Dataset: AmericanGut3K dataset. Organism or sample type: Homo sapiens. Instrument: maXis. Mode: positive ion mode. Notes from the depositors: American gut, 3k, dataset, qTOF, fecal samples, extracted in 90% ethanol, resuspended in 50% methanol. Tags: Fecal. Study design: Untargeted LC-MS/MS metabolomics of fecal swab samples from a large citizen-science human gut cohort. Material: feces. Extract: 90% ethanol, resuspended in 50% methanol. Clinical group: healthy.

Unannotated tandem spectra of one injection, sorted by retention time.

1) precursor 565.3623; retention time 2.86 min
Peak m/z | 547.3323 | 565.3615 | 133.0852 | 89.0588 | 548.3357 | 177.1117 | 221.1378 | 549.3373 | 265.1629 | 87.0428 | 309.1900 | 503.3044 | 134.0891 | 131.0698 | 353.2154 | 178.1143 | 175.0959
height | 100 | 45 | 39 | 38 | 28 | 21 | 7 | 6 | 4 | 3 | 3 | 3 | 3 | 2 | 2 | 2 | 2

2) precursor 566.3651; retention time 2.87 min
Peak m/z | 564.3592 | 547.3327 | 133.0854 | 89.0589 | 548.3357 | 177.1117 | 566.3643 | 221.1376 | 549.3369 | 265.1634 | 87.0435 | 309.1902
height | 100 | 65 | 28 | 26 | 16 | 13 | 6 | 5 | 3 | 3 | 2 | 2

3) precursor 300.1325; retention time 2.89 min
Peak m/z | 300.1297 | 241.0818 | 146.0406 | 163.1127 | 283.0969 | 174.0738 | 249.0453 | 278.1188 | 185.1701 | 226.8083 | 219.0807 | 89.0576 | 161.0635 | 181.0598 | 225.0864 | 257.1250 | 239.9147 | 246.1929 | 175.0965 | 168.0595 | 198.1025 | 226.0852
height | 100 | 20 | 18 | 17 | 12 | 12 | 11 | 10 | 10 | 10 | 10 | 9 | 9 | 9 | 9 | 9 | 9 | 9 | 8 | 8 | 8 | 8

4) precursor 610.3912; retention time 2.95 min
Peak m/z | 608.3854 | 591.3588 | 133.0852 | 89.0588 | 592.3626 | 177.1117 | 610.3911 | 221.1381 | 593.3642
height | 100 | 44 | 21 | 18 | 12 | 10 | 7 | 3 | 3

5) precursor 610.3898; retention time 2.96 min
Peak m/z | 608.3851 | 591.3589 | 133.0851 | 89.0590 | 592.3616 | 177.1114 | 610.3909 | 593.3643 | 221.1375
height | 100 | 42 | 18 | 15 | 11 | 8 | 7 | 3 | 3

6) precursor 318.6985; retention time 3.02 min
Peak m/z | 89.0589 | 133.0854 | 177.1117 | 124.0801 | 155.0992 | 102.0665 | 146.0930 | 221.1350 | 80.0535 | 90.0627 | 107.0707 | 134.0888 | 164.1016 | 199.1253 | 87.0441 | 111.0725 | 283.1782 | 151.0951 | 168.1084 | 142.0886
height | 100 | 87 | 33 | 28 | 21 | 20 | 14 | 9 | 8 | 6 | 4 | 4 | 4 | 4 | 3 | 3 | 3 | 3 | 2 | 2

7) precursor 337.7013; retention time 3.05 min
Peak m/z | 89.0582 | 133.0847 | 166.0862 | 144.0752 | 177.1088 | 173.0782 | 182.0848 | 329.1818 | 195.0917 | 210.1190 | 188.1045 | 222.1413 | 251.0816 | 315.1606 | 167.8524 | 207.0635 | 217.1032 | 233.0709 | 221.1400 | 321.1342 | 151.0975 | 164.0802
height | 100 | 64 | 46 | 39 | 36 | 31 | 30 | 29 | 29 | 28 | 27 | 25 | 25 | 16 | 14 | 14 | 14 | 14 | 12 | 12 | 12 | 12

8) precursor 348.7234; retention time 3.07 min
Peak m/z | 89.0588 | 133.0854 | 177.1117 | 221.1380 | 155.0990 | 340.2070 | 199.1264 | 102.0666 | 124.0801 | 80.0538 | 166.0909 | 340.7101 | 243.1506 | 146.0928 | 265.1631 | 90.0626 | 327.2041 | 87.0445 | 239.1492 | 347.1733 | 134.0869 | 195.1207
height | 100 | 90 | 65 | 24 | 22 | 18 | 18 | 15 | 12 | 12 | 10 | 10 | 6 | 6 | 6 | 5 | 4 | 4 | 4 | 4 | 4 | 4

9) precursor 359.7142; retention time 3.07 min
Peak m/z | 133.0854 | 89.0586 | 166.0892 | 351.2019 | 177.1106 | 144.0762 | 188.1033 | 210.1165 | 232.1294 | 340.7134 | 221.1369 | 90.0632 | 254.1423 | 337.1711 | 80.0549 | 340.2126 | 199.1267 | 251.0796 | 155.0997 | 351.7052 | 277.0961 | 283.1772
height | 100 | 94 | 57 | 41 | 40 | 37 | 37 | 26 | 18 | 17 | 13 | 11 | 11 | 10 | 10 | 9 | 8 | 8 | 8 | 7 | 7 | 6

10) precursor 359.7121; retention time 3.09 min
Peak m/z | 89.0590 | 133.0846 | 166.0905 | 188.1028 | 177.1121 | 351.2017 | 144.0774 | 340.7145 | 210.1169 | 221.1391 | 232.1315 | 155.0980 | 351.7072 | 134.0893 | 207.0522 | 340.2111 | 178.1190 | 90.0618 | 87.0404 | 283.1762 | 341.2183 | 254.1497
height | 100 | 67 | 50 | 47 | 31 | 27 | 26 | 20 | 19 | 13 | 12 | 11 | 10 | 9 | 9 | 8 | 8 | 8 | 7 | 7 | 6 | 6

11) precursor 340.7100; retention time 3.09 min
Peak m/z | 89.0589 | 133.0855 | 177.1113 | 124.0806 | 155.0990 | 102.0666 | 146.0941 | 80.0539 | 221.1367 | 87.0430 | 265.1602 | 168.1069 | 111.0722 | 131.0712 | 164.1024 | 199.1312 | 107.0693 | 195.1163 | 175.0909 | 327.2073 | 134.0875 | 105.0540
height | 100 | 91 | 37 | 21 | 19 | 15 | 12 | 8 | 7 | 5 | 4 | 4 | 4 | 4 | 4 | 3 | 3 | 3 | 3 | 2 | 2 | 2

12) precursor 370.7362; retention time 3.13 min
Peak m/z | 89.0591 | 133.0850 | 177.1117 | 155.0985 | 221.1376 | 199.1268 | 362.2203 | 124.0804 | 102.0674 | 243.1505 | 146.0938 | 265.1631 | 80.0529 | 90.0629 | 144.0774 | 178.1138 | 134.0884 | 362.7297 | 131.0686 | 166.0895 | 239.1470 | 87.0432
height | 100 | 90 | 54 | 27 | 23 | 22 | 18 | 13 | 10 | 9 | 9 | 8 | 8 | 7 | 6 | 6 | 5 | 5 | 4 | 4 | 4 | 4

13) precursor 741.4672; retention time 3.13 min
Peak m/z | 741.4684 | 133.0850 | 89.0588 | 723.4368 | 177.1106 | 724.4412 | 87.0426 | 221.1396 | 131.0711 | 725.4438 | 134.0915 | 175.0977 | 90.0625 | 441.2765 | 265.1642 | 397.2410 | 309.1897 | 178.1153
height | 100 | 83 | 57 | 55 | 25 | 20 | 11 | 7 | 7 | 5 | 4 | 4 | 4 | 3 | 2 | 2 | 2 | 2

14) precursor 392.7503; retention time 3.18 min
Peak m/z | 89.0583 | 133.0853 | 177.1121 | 155.0992 | 221.1398 | 199.1246 | 87.0432 | 384.2405 | 391.1981 | 124.0802 | 243.1541 | 164.1029 | 265.1648 | 80.0553 | 102.0680 | 353.2214 | 178.1158 | 309.1953 | 188.1017 | 340.7151 | 111.0726 | 131.0673
height | 100 | 99 | 78 | 34 | 31 | 29 | 20 | 18 | 15 | 12 | 9 | 8 | 8 | 7 | 6 | 6 | 5 | 5 | 5 | 5 | 4 | 4

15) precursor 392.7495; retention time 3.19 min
Peak m/z | 89.0590 | 133.0849 | 177.1121 | 221.1376 | 155.0987 | 199.1235 | 384.2346 | 243.1527 | 124.0800 | 80.0537 | 87.0422 | 102.0670 | 166.0888 | 265.1659 | 134.0888 | 144.0747 | 90.0629 | 178.1143 | 309.1945 | 131.0708 | 111.0742 | 283.1756
height | 100 | 91 | 57 | 30 | 23 | 22 | 18 | 11 | 9 | 9 | 9 | 8 | 7 | 7 | 7 | 5 | 5 | 4 | 4 | 4 | 4 | 3

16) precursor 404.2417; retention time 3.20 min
Peak m/z | 133.0851 | 89.0592 | 188.1025 | 395.2299 | 210.1152 | 177.1122 | 166.0898 | 395.7277 | 384.7362 | 144.0780 | 134.0877 | 178.1149 | 254.1420 | 232.1316 | 221.1422 | 90.0633 | 276.1544 | 385.2352 | 175.0945 | 283.1744 | 219.1201 | 393.2634
height | 100 | 85 | 75 | 42 | 38 | 34 | 33 | 33 | 33 | 32 | 21 | 17 | 16 | 16 | 11 | 11 | 9 | 7 | 7 | 7 | 5 | 5

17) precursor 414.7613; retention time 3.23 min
Peak m/z | 89.0586 | 133.0849 | 177.1122 | 221.1394 | 406.2515 | 199.1253 | 413.2067 | 155.0994 | 243.1505 | 265.1644 | 87.0416 | 168.1071 | 134.0889 | 80.0555 | 144.0791 | 283.1738 | 188.1039 | 222.1402 | 178.1122 | 111.0731 | 124.0801 | 146.0941
height | 100 | 71 | 68 | 37 | 30 | 30 | 28 | 21 | 19 | 16 | 10 | 10 | 10 | 7 | 7 | 7 | 6 | 6 | 6 | 5 | 5 | 5

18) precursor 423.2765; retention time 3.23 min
Peak m/z | 89.0584 | 133.0845 | 406.2515 | 177.1121 | 221.1397 | 414.7635 | 406.7505 | 417.2408 | 199.1252 | 243.1510 | 166.0898 | 265.1665 | 415.2553 | 407.2523 | 124.0796 | 144.0773 | 155.0995 | 102.0664 | 415.7662 | 232.1302 | 210.1162 | 188.1023
height | 100 | 96 | 78 | 58 | 50 | 49 | 40 | 35 | 35 | 24 | 21 | 19 | 17 | 14 | 12 | 12 | 12 | 10 | 9 | 9 | 8 | 8

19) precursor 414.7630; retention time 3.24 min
Peak m/z | 89.0589 | 133.0851 | 177.1118 | 221.1385 | 155.0981 | 199.1251 | 406.2500 | 243.1511 | 80.0535 | 413.2081 | 102.0679 | 124.0791 | 265.1626 | 134.0884 | 87.0414 | 175.0954 | 146.0923 | 166.0859 | 178.1158 | 362.2198 | 309.1876 | 283.1711
height | 100 | 96 | 79 | 30 | 24 | 22 | 17 | 13 | 11 | 9 | 9 | 9 | 9 | 7 | 7 | 6 | 5 | 4 | 4 | 4 | 4 | 4

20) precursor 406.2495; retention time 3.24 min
Peak m/z | 133.0851 | 89.0593 | 177.1107 | 155.0982 | 80.0528 | 102.0662 | 221.1375 | 199.1261 | 124.0799 | 87.0416 | 146.0867 | 283.1752 | 164.1052 | 142.0915 | 178.1168 | 166.0886 | 403.7245 | 86.0963 | 84.0755 | 287.1805 | 131.0680 | 132.0726
height | 100 | 95 | 41 | 26 | 17 | 17 | 16 | 15 | 13 | 10 | 7 | 6 | 5 | 4 | 4 | 4 | 4 | 4 | 4 | 3 | 3 | 3

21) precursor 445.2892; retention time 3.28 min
Peak m/z | 133.0853 | 89.0583 | 428.2632 | 177.1115 | 221.1383 | 436.7785 | 428.7659 | 439.2511 | 243.1514 | 437.2763 | 265.1650 | 155.0990 | 199.1258 | 210.1174 | 102.0667 | 166.0898 | 188.1019 | 124.0813 | 134.0877 | 443.2421 | 406.2512 | 144.0770
height | 100 | 80 | 64 | 60 | 44 | 35 | 30 | 23 | 23 | 22 | 20 | 18 | 16 | 15 | 12 | 12 | 11 | 10 | 10 | 9 | 9 | 8

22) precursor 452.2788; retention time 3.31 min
Peak m/z | 133.0855 | 450.2440 | 177.1109 | 89.0582 | 450.7448 | 443.7683 | 221.1371 | 155.1000 | 103.0380 | 191.0894 | 444.2722 | 199.1282 | 265.1680 | 435.2606 | 102.0666 | 124.0808 | 219.1182 | 147.0635 | 87.0415 | 452.2808 | 434.7506 | 243.1495
height | 100 | 100 | 70 | 65 | 47 | 31 | 27 | 24 | 21 | 21 | 20 | 15 | 15 | 14 | 13 | 12 | 12 | 12 | 12 | 11 | 11 | 10

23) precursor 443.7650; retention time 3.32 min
Peak m/z | 89.0582 | 133.0848 | 103.0388 | 177.1102 | 102.0668 | 265.1656 | 243.1511 | 428.2576 | 221.1319 | 87.0424 | 228.1280 | 199.1270 | 437.2734 | 436.7795 | 188.1068 | 184.0997 | 427.2521 | 441.2494 | 437.7821 | 131.0592 | 169.8293 | 291.0890
height | 100 | 57 | 43 | 43 | 35 | 30 | 28 | 27 | 24 | 22 | 18 | 17 | 13 | 13 | 12 | 9 | 9 | 9 | 8 | 8 | 7 | 7

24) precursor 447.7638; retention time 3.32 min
Peak m/z | 89.0589 | 133.0852 | 177.1124 | 221.1415 | 428.2631 | 188.1023 | 155.1016 | 232.1306 | 210.1154 | 166.0851 | 80.0528 | 437.2758 | 254.1395 | 439.2455 | 265.1638 | 90.0602 | 193.0449 | 107.0681 | 199.1223 | 446.2584 | 428.1425 | 144.0775
height | 100 | 80 | 55 | 24 | 23 | 23 | 14 | 11 | 11 | 10 | 7 | 7 | 7 | 7 | 7 | 6 | 5 | 5 | 5 | 5 | 4 | 4

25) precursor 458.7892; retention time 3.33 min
Peak m/z | 89.0584 | 133.0852 | 177.1114 | 221.1389 | 199.1262 | 243.1506 | 87.0424 | 457.2343 | 102.0679 | 265.1657 | 166.0902 | 155.0983 | 178.1165 | 450.2785 | 219.1194 | 146.0947 | 458.7892 | 124.0782 | 80.0530 | 144.0751 | 283.1710 | 309.1927
height | 100 | 78 | 44 | 38 | 17 | 16 | 16 | 15 | 12 | 10 | 10 | 9 | 9 | 9 | 7 | 6 | 6 | 6 | 6 | 5 | 5 | 5

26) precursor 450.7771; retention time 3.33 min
Peak m/z | 89.0592 | 133.0856 | 177.1116 | 102.0666 | 221.1367 | 124.0803 | 155.0980 | 80.0545 | 199.1255 | 87.0418 | 265.1674 | 243.1502 | 134.0889 | 131.0718 | 146.0943 | 168.1034 | 103.0376 | 153.0837 | 327.1992 | 164.1024 | 309.1889 | 200.1260
height | 100 | 96 | 45 | 25 | 24 | 23 | 22 | 19 | 16 | 16 | 9 | 9 | 7 | 7 | 6 | 6 | 6 | 6 | 5 | 5 | 5 | 5

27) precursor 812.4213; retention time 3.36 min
Peak m/z | 812.4180 | 318.1650 | 120.0794 | 330.1823 | 199.1067 | 261.1672 | 467.2615 | 331.1777 | 233.1665 | 171.1100 | 348.1886 | 319.1667 | 207.1141 | 300.1544 | 722.4582 | 217.1317 | 762.3481 | 482.0921 | 775.3145 | 574.3162 | 783.6874 | 402.1198
height | 100 | 66 | 34 | 27 | 17 | 15 | 14 | 13 | 13 | 12 | 12 | 12 | 10 | 9 | 7 | 6 | 6 | 6 | 6 | 6 | 6 | 6

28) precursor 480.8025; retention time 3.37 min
Peak m/z | 133.0849 | 89.0588 | 177.1110 | 243.1548 | 221.1367 | 199.1269 | 134.0889 | 87.0423 | 80.0533 | 472.2860 | 155.0994 | 117.0902 | 102.0669 | 131.0699 | 265.1621 | 107.0684 | 479.2458 | 195.1211 | 397.2462 | 166.0902 | 188.1048 | 472.7909
height | 100 | 76 | 73 | 21 | 20 | 17 | 14 | 12 | 11 | 11 | 10 | 8 | 7 | 7 | 7 | 7 | 7 | 6 | 6 | 6 | 6 | 6

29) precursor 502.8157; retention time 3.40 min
Peak m/z | 89.0588 | 133.0854 | 177.1120 | 221.1379 | 243.1514 | 199.1249 | 265.1624 | 501.2592 | 155.0985 | 502.8183 | 102.0647 | 87.0423 | 309.1905 | 166.0892 | 134.0897 | 188.1056 | 144.0679 | 494.3036 | 494.8089 | 131.0680 | 168.1057 | 239.1504
height | 100 | 96 | 41 | 26 | 26 | 18 | 17 | 15 | 13 | 12 | 10 | 9 | 9 | 9 | 8 | 8 | 7 | 7 | 7 | 7 | 6 | 6

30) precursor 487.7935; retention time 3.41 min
Peak m/z | 133.0867 | 89.0586 | 177.1125 | 221.1353 | 480.8061 | 472.2867 | 481.3095 | 103.0372 | 199.1285 | 243.1502 | 131.0675 | 265.1632 | 175.0945 | 191.0879 | 486.2144 | 374.2455 | 124.0785 | 483.2701 | 472.7956 | 261.1185 | 256.1707 | 280.1526
height | 100 | 81 | 42 | 38 | 28 | 22 | 22 | 21 | 19 | 18 | 18 | 16 | 14 | 13 | 13 | 13 | 12 | 12 | 11 | 10 | 10 | 10

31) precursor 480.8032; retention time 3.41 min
Peak m/z | 133.0854 | 89.0585 | 177.1081 | 221.1376 | 155.0981 | 103.0378 | 191.0971 | 479.2449 | 142.0901 | 243.1554 | 371.2310 | 478.2570 | 157.0962 | 254.1505 | 199.1223 | 480.8058 | 131.0718 | 402.8792 | 90.0627 | 87.0477 | 144.0768 | 175.0929
height | 100 | 84 | 70 | 34 | 25 | 20 | 17 | 17 | 14 | 14 | 14 | 13 | 12 | 12 | 12 | 12 | 11 | 11 | 11 | 11 | 10 | 10

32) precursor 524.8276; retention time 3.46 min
Peak m/z | 133.0846 | 89.0588 | 177.1125 | 221.1379 | 199.1271 | 87.0426 | 265.1632 | 188.1044 | 124.0801 | 131.0692 | 155.0952 | 523.2706 | 243.1494 | 232.1266 | 524.8267 | 186.1199 | 175.0993 | 102.0670 | 103.0368 | 88.9751 | 309.1888 | 210.1158
height | 100 | 90 | 50 | 29 | 19 | 16 | 14 | 13 | 10 | 10 | 9 | 8 | 7 | 7 | 7 | 6 | 6 | 6 | 6 | 5 | 5 | 5

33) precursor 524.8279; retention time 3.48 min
Peak m/z | 133.0857 | 89.0580 | 177.1115 | 221.1403 | 199.1246 | 155.0997 | 103.0376 | 243.1497 | 87.0415 | 178.1140 | 102.0673 | 166.0895 | 239.1245 | 265.1572 | 134.0918 | 516.3131 | 523.2679 | 219.1215 | 90.0627 | 131.0741 | 207.1249 | 147.0673
height | 100 | 95 | 77 | 42 | 27 | 22 | 19 | 17 | 16 | 16 | 15 | 14 | 13 | 13 | 11 | 11 | 11 | 11 | 10 | 10 | 10 | 9

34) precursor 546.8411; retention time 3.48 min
Peak m/z | 133.0846 | 89.0584 | 177.1124 | 221.1390 | 199.1259 | 545.2851 | 243.1514 | 265.1636 | 155.1022 | 538.8296 | 538.3225 | 80.0549 | 210.1145 | 134.0905 | 90.0608 | 353.2229 | 175.0992 | 87.0426 | 529.3196 | 188.1028 | 166.0909 | 117.0900
height | 100 | 79 | 59 | 39 | 26 | 21 | 19 | 16 | 10 | 10 | 10 | 9 | 8 | 8 | 7 | 7 | 7 | 6 | 6 | 6 | 5 | 5

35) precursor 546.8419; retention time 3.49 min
Peak m/z | 133.0855 | 89.0588 | 177.1115 | 221.1365 | 243.1521 | 199.1234 | 545.2898 | 546.8395 | 210.1138 | 538.3256 | 134.0905 | 90.0613 | 155.0988 | 265.1661 | 397.2423 | 175.0947 | 239.1487 | 353.2117 | 538.8307 | 131.0714 | 277.1233 | 327.2061
height | 100 | 93 | 76 | 27 | 26 | 17 | 16 | 16 | 13 | 13 | 11 | 11 | 9 | 9 | 8 | 7 | 7 | 6 | 6 | 5 | 5 | 5

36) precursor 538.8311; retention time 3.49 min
Peak m/z | 133.0853 | 89.0581 | 177.1113 | 221.1375 | 102.0664 | 243.1530 | 199.1258 | 155.0983 | 87.0424 | 287.1794 | 124.0821 | 175.0996 | 117.0896 | 131.0697 | 309.1943 | 532.3285 | 90.0617 | 80.0536 | 265.1612 | 103.0391 | 107.0682 | 188.1056
height | 100 | 82 | 72 | 41 | 22 | 21 | 20 | 19 | 14 | 9 | 8 | 8 | 7 | 7 | 7 | 7 | 7 | 7 | 7 | 6 | 6 | 6

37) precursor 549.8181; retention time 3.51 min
Peak m/z | 133.0852 | 89.0593 | 177.1111 | 221.1367 | 265.1617 | 254.1384 | 155.1016 | 124.0827 | 87.0451 | 208.1378 | 546.8367 | 131.0657 | 538.3353 | 547.3422 | 166.0910 | 230.1534 | 111.0738 | 547.8555 | 175.0924 | 188.1015 | 243.1553 | 144.0772
height | 100 | 83 | 34 | 32 | 16 | 15 | 15 | 13 | 12 | 12 | 11 | 11 | 10 | 10 | 8 | 8 | 8 | 8 | 7 | 7 | 6 | 6

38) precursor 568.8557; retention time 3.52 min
Peak m/z | 89.0595 | 133.0849 | 177.1114 | 265.1629 | 243.1525 | 221.1376 | 87.0419 | 568.8536 | 567.3008 | 155.0999 | 232.1303 | 146.0932 | 134.0878 | 560.8499 | 199.1236 | 131.0694 | 353.2173 | 117.0901 | 188.1009 | 144.0745 | 210.1204 | 309.1957
height | 100 | 94 | 75 | 24 | 23 | 22 | 21 | 17 | 16 | 15 | 13 | 11 | 10 | 10 | 9 | 8 | 8 | 8 | 7 | 7 | 7 | 7

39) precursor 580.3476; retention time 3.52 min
Peak m/z | 133.0850 | 89.0591 | 568.8549 | 177.1117 | 580.3483 | 569.3552 | 571.3328 | 577.3687 | 577.8683 | 571.8358 | 569.8606 | 221.1372 | 265.1658 | 254.1449 | 572.3379 | 243.1532 | 210.1141 | 232.1328 | 166.0890 | 144.0765 | 560.3451 | 570.3568
height | 100 | 68 | 58 | 51 | 49 | 44 | 43 | 37 | 29 | 25 | 23 | 21 | 17 | 14 | 13 | 12 | 12 | 12 | 11 | 10 | 9 | 9

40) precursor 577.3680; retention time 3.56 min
Peak m/z | 89.0588 | 133.0849 | 177.1107 | 577.3694 | 569.3542 | 568.8555 | 221.1381 | 287.1821 | 265.1676 | 87.0424 | 166.0916 | 144.0747 | 146.0987 | 103.0402 | 243.1520 | 309.1899 | 228.1259 | 223.1533 | 295.6878 | 575.3142 | 90.0621 | 571.3405
height | 100 | 87 | 65 | 59 | 48 | 40 | 26 | 24 | 21 | 21 | 18 | 17 | 15 | 14 | 14 | 14 | 14 | 12 | 12 | 12 | 12 | 12

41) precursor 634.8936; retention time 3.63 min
Peak m/z | 133.0853 | 89.0584 | 177.1116 | 634.8976 | 221.1365 | 243.1524 | 254.1410 | 80.0526 | 155.1014 | 175.0945 | 131.0673 | 633.3228 | 199.1251 | 124.0803 | 295.6946 | 276.1544 | 90.0621 | 134.0881 | 317.7024 | 320.1872 | 601.8239 | 208.1311
height | 100 | 70 | 48 | 22 | 19 | 16 | 13 | 12 | 12 | 11 | 10 | 10 | 10 | 9 | 8 | 7 | 6 | 6 | 6 | 6 | 6 | 6

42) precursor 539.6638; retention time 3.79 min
Peak m/z | 89.0584 | 177.1122 | 133.0847 | 188.1017 | 166.0888 | 210.1178 | 221.1389 | 215.1256 | 144.0757 | 199.1239 | 531.9973 | 265.1638 | 80.0533 | 124.0813 | 534.3261 | 254.1483 | 535.3099 | 232.1351 | 102.0666 | 366.2191 | 463.1888 | 178.1149
height | 100 | 98 | 97 | 48 | 42 | 28 | 28 | 26 | 25 | 22 | 19 | 19 | 18 | 17 | 17 | 15 | 14 | 13 | 12 | 12 | 12 | 11

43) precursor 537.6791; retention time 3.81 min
Peak m/z | 133.0848 | 89.0587 | 177.1120 | 221.1395 | 199.1269 | 87.0427 | 215.1237 | 124.0801 | 155.1003 | 243.1499 | 265.1626 | 102.0668 | 134.0865 | 166.0872 | 210.1168 | 131.0670 | 185.1185 | 178.1031 | 168.1044 | 371.2204 | 80.0540 | 287.1780
height | 100 | 80 | 51 | 42 | 24 | 19 | 18 | 16 | 14 | 13 | 13 | 11 | 10 | 9 | 9 | 8 | 8 | 8 | 8 | 7 | 7 | 6

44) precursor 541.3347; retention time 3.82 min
Peak m/z | 133.0854 | 89.0582 | 177.1110 | 146.0925 | 215.1305 | 199.1238 | 221.1365 | 166.0888 | 155.0999 | 232.1299 | 243.1496 | 102.0675 | 210.1179 | 265.1625 | 87.0419 | 164.1055 | 523.3110 | 178.1133 | 441.2759 | 351.1375 | 219.1247 | 521.2968
height | 100 | 65 | 40 | 22 | 21 | 20 | 20 | 16 | 14 | 13 | 13 | 12 | 10 | 9 | 9 | 8 | 8 | 7 | 7 | 7 | 6 | 6

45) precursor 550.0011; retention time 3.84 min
Peak m/z | 133.0852 | 177.1121 | 89.0584 | 221.1401 | 199.1261 | 155.0998 | 102.0664 | 80.0536 | 124.0804 | 146.0932 | 283.1730 | 164.1059 | 87.0436 | 243.1493 | 197.1024 | 157.0831 | 176.0496 | 190.1219 | 309.1840 | 168.0991 | 147.0683 | 339.7201
height | 100 | 60 | 52 | 41 | 32 | 28 | 25 | 18 | 18 | 17 | 13 | 12 | 11 | 9 | 8 | 7 | 7 | 7 | 7 | 7 | 6 | 6

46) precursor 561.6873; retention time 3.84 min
Peak m/z | 133.0846 | 177.1119 | 89.0593 | 215.1284 | 558.3514 | 221.1373 | 199.1269 | 155.0979 | 265.1640 | 166.0881 | 219.1149 | 188.1035 | 210.1196 | 523.3157 | 159.1032 | 547.3268 | 146.0906 | 287.1729 | 371.2280 | 243.1504 | 254.1360 | 301.8427
height | 100 | 96 | 89 | 56 | 41 | 31 | 28 | 27 | 26 | 23 | 20 | 18 | 17 | 15 | 14 | 14 | 14 | 13 | 13 | 12 | 12 | 12

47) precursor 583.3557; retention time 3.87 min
Peak m/z | 133.0855 | 177.1113 | 89.0588 | 215.1263 | 221.1390 | 124.0798 | 199.1254 | 80.0546 | 146.0933 | 578.0117 | 576.0369 | 265.1654 | 254.1425 | 166.0919 | 232.1281 | 144.0737 | 243.1546 | 583.3640 | 155.0966 | 397.2461 | 178.1144 | 188.1072
height | 100 | 76 | 60 | 33 | 27 | 22 | 20 | 17 | 15 | 15 | 14 | 13 | 13 | 13 | 12 | 12 | 12 | 11 | 9 | 9 | 8 | 7

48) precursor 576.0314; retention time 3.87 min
Peak m/z | 133.0844 | 89.0580 | 177.1093 | 199.1233 | 265.1692 | 124.0801 | 146.0942 | 188.1018 | 87.0422 | 178.1173 | 103.0395 | 155.0976 | 243.1661 | 166.0893 | 254.1432 | 574.2854 | 284.1520 | 353.2216 | 569.3181 | 134.0934 | 199.0991 | 221.1337
height | 100 | 95 | 50 | 25 | 19 | 17 | 17 | 15 | 13 | 13 | 13 | 12 | 12 | 11 | 11 | 11 | 10 | 10 | 10 | 10 | 10 | 10

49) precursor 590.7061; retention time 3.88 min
Peak m/z | 133.0857 | 89.0577 | 177.1126 | 221.1381 | 243.1512 | 87.0433 | 166.0892 | 131.0698 | 155.1009 | 210.1173 | 144.0772 | 232.1238 | 219.1104 | 199.1260 | 208.1410 | 285.8518 | 309.1862 | 113.0572 | 587.6771 | 265.1652 | 295.6862 | 222.1429
height | 100 | 56 | 56 | 53 | 51 | 29 | 19 | 16 | 16 | 15 | 14 | 14 | 13 | 13 | 12 | 12 | 12 | 11 | 11 | 10 | 10 | 10

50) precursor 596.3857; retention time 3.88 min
Peak m/z | 133.0855 | 89.0581 | 177.1114 | 593.0249 | 199.1240 | 80.0538 | 221.1356 | 232.1274 | 243.1469 | 295.6903 | 146.0947 | 102.0664 | 155.1003 | 592.3573 | 296.1966 | 144.0756 | 117.0895 | 188.1056 | 593.3511 | 178.1149 | 372.2243 | 587.0199
height | 100 | 65 | 45 | 18 | 16 | 16 | 13 | 12 | 11 | 11 | 10 | 10 | 10 | 9 | 9 | 9 | 8 | 8 | 7 | 7 | 7 | 7

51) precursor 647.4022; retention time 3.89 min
Peak m/z | 215.1280 | 647.4083 | 629.3711 | 611.3644 | 259.1529 | 133.0848 | 303.1783 | 89.0588 | 347.2047 | 216.1310 | 630.3887 | 197.1189 | 177.1089 | 612.3615 | 221.1441 | 349.8593 | 199.1283 | 115.0745 | 391.2342 | 634.7420 | 613.3740 | 571.5158
height | 100 | 43 | 27 | 21 | 20 | 15 | 10 | 10 | 10 | 9 | 8 | 8 | 8 | 7 | 6 | 5 | 4 | 4 | 4 | 3 | 3 | 3

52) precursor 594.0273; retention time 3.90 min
Peak m/z | 89.0588 | 133.0842 | 177.1122 | 221.1365 | 199.1275 | 155.0981 | 124.0812 | 265.1616 | 87.0426 | 243.1537 | 117.0883 | 131.0662 | 188.1011 | 134.0900 | 178.1152 | 168.1059 | 276.1692 | 113.0614 | 591.3115 | 80.0542 | 102.0703 | 309.1886
height | 100 | 70 | 66 | 37 | 35 | 30 | 20 | 20 | 19 | 18 | 17 | 16 | 15 | 13 | 12 | 12 | 11 | 11 | 11 | 11 | 10 | 9

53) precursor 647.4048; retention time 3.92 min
Peak m/z | 215.1259 | 647.4091 | 629.3751 | 133.0878 | 303.1772 | 89.0573 | 259.1545 | 197.1170 | 630.3774 | 177.1100 | 304.1743 | 612.3712 | 216.1334 | 260.1544 | 347.2059 | 159.1087 | 611.3548 | 267.1192 | 644.8818 | 546.7141 | 265.1681 | 391.2318
height | 100 | 31 | 21 | 18 | 18 | 16 | 13 | 7 | 7 | 7 | 7 | 6 | 5 | 5 | 5 | 5 | 5 | 5 | 5 | 5 | 5 | 5

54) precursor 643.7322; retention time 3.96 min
Peak m/z | 89.0581 | 133.0837 | 177.1106 | 102.0667 | 155.1032 | 285.8532 | 199.1209 | 252.1636 | 641.0674 | 287.1806 | 177.0896 | 175.0987 | 87.0406 | 635.7037 | 301.1178 | 80.0551 | 166.0477 | 636.3875 | 340.2174 | 523.1196 | 304.1583 | 188.1087
height | 100 | 83 | 46 | 43 | 25 | 25 | 23 | 20 | 19 | 19 | 18 | 16 | 16 | 15 | 15 | 14 | 13 | 13 | 13 | 13 | 12 | 12

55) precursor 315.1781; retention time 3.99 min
Peak m/z | 315.1813 | 186.0112 | 281.1482 | 85.0697 | 126.0846 | 216.1111 | 265.1107 | 282.0731 | 182.1092 | 185.0712 | 313.1644 | 151.1126 | 186.9736 | 299.1325 | 170.0623 | 214.1111 | 257.1274 | 212.1940 | 289.1533 | 217.0105 | 230.0616 | 281.1887
height | 100 | 8 | 8 | 8 | 8 | 8 | 8 | 8 | 8 | 8 | 8 | 7 | 7 | 7 | 7 | 7 | 6 | 6 | 6 | 6 | 6 | 6

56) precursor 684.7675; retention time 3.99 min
Peak m/z | 133.0858 | 221.1400 | 89.0594 | 177.1097 | 684.7686 | 181.0995 | 124.0782 | 166.0871 | 241.1348 | 155.1048 | 679.4316 | 199.1221 | 136.0766 | 329.1869 | 265.1670 | 243.1460 | 439.2109 | 681.0684 | 153.0746 | 266.1708 | 379.1060 | 579.2916
height | 100 | 82 | 59 | 57 | 28 | 24 | 23 | 22 | 21 | 21 | 19 | 19 | 17 | 17 | 16 | 15 | 15 | 15 | 15 | 15 | 14 | 14

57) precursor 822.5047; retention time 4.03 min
Peak m/z | 822.5117 | 215.1270 | 303.1776 | 259.1538 | 89.0600 | 241.1460 | 805.4636 | 293.2227 | 335.2290 | 180.9128 | 806.4537 | 216.1302 | 818.9973 | 305.1947 | 335.1842 | 779.4720 | 133.0764 | 373.2131 | 199.1225 | 210.0858 | 269.9416 | 646.2126
height | 100 | 81 | 26 | 16 | 11 | 10 | 10 | 9 | 9 | 8 | 8 | 7 | 7 | 7 | 7 | 7 | 7 | 7 | 7 | 7 | 7 | 6

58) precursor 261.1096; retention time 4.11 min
Peak m/z | 261.1119 | 125.0920 | 201.1579 | 201.0938 | 243.1771 | 129.0722 | 127.0775 | 197.1146 | 128.0599 | 169.1183 | 226.1368 | 107.0705 | 127.1117 | 207.0964 | 246.0173 | 231.0289
height | 100 | 16 | 15 | 13 | 9 | 9 | 8 | 8 | 7 | 7 | 7 | 7 | 7 | 7 | 6 | 5

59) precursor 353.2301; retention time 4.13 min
Peak m/z | 353.2290 | 351.1404 | 95.0837 | 294.2368 | 143.1038 | 194.7870 | 200.1501 | 306.2948 | 334.1613 | 337.2419 | 123.0869 | 185.9326 | 261.0272 | 120.0763 | 214.1574 | 133.0841 | 235.1325 | 323.0797 | 89.0563 | 230.1170 | 279.0039 | 135.1151
height | 100 | 6 | 5 | 5 | 5 | 4 | 4 | 4 | 4 | 4 | 4 | 3 | 3 | 3 | 3 | 3 | 3 | 3 | 3 | 3 | 3 | 3

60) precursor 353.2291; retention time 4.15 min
Peak m/z | 353.2294 | 351.1579 | 120.0780 | 351.2154 | 337.1714 | 245.1300 | 233.1154 | 278.1371 | 162.0517 | 219.0883 | 222.0990 | 264.8912 | 314.1707 | 217.1899 | 157.1005 | 185.0916 | 318.1998 | 329.6910 | 143.1042 | 149.0954 | 151.1506 | 300.2018
height | 100 | 5 | 5 | 5 | 4 | 4 | 4 | 4 | 3 | 3 | 3 | 3 | 3 | 3 | 3 | 3 | 3 | 3 | 3 | 2 | 2 | 2

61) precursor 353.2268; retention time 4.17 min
Peak m/z | 353.2274 | 147.0753 | 213.1611 | 143.1080 | 187.0774 | 207.0469 | 351.2153 | 143.0859 | 197.1358 | 95.0833 | 351.1084 | 285.1300 | 351.1644 | 187.1425 | 305.1316 | 205.1566 | 228.0777 | 283.1617 | 281.0437 | 175.1087 | 212.9162 | 265.9718
height | 100 | 14 | 13 | 12 | 12 | 8 | 8 | 7 | 7 | 7 | 7 | 7 | 7 | 7 | 6 | 6 | 5 | 5 | 5 | 5 | 5 | 5

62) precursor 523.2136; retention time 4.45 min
Peak m/z | 523.2191 | 177.1152 | 248.1677 | 133.0889 | 307.2257 | 345.1492 | 464.1950 | 317.2075 | 503.2948 | 133.0629 | 201.1251 | 375.1947 | 134.9374 | 521.2799 | 165.0942 | 495.4757 | 120.0903 | 93.0736 | 212.1371 | 242.9915 | 305.1953 | 419.0995
height | 100 | 21 | 17 | 14 | 14 | 14 | 13 | 13 | 12 | 12 | 12 | 11 | 11 | 11 | 11 | 11 | 10 | 10 | 10 | 10 | 10 | 10

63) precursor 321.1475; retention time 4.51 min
Peak m/z | 321.1454 | 276.1436 | 275.1509 | 319.1863 | 241.1953 | 227.1208 | 184.0835 | 215.1576 | 222.9577 | 272.1496 | 207.1755 | 231.9998 | 247.1140 | 278.1606 | 195.0225 | 119.0335 | 160.0875 | 278.1333 | 133.0910 | 220.9608 | 231.1171 | 170.9484
height | 100 | 12 | 11 | 10 | 9 | 9 | 9 | 8 | 8 | 8 | 8 | 7 | 7 | 7 | 6 | 6 | 6 | 6 | 6 | 5 | 5 | 5
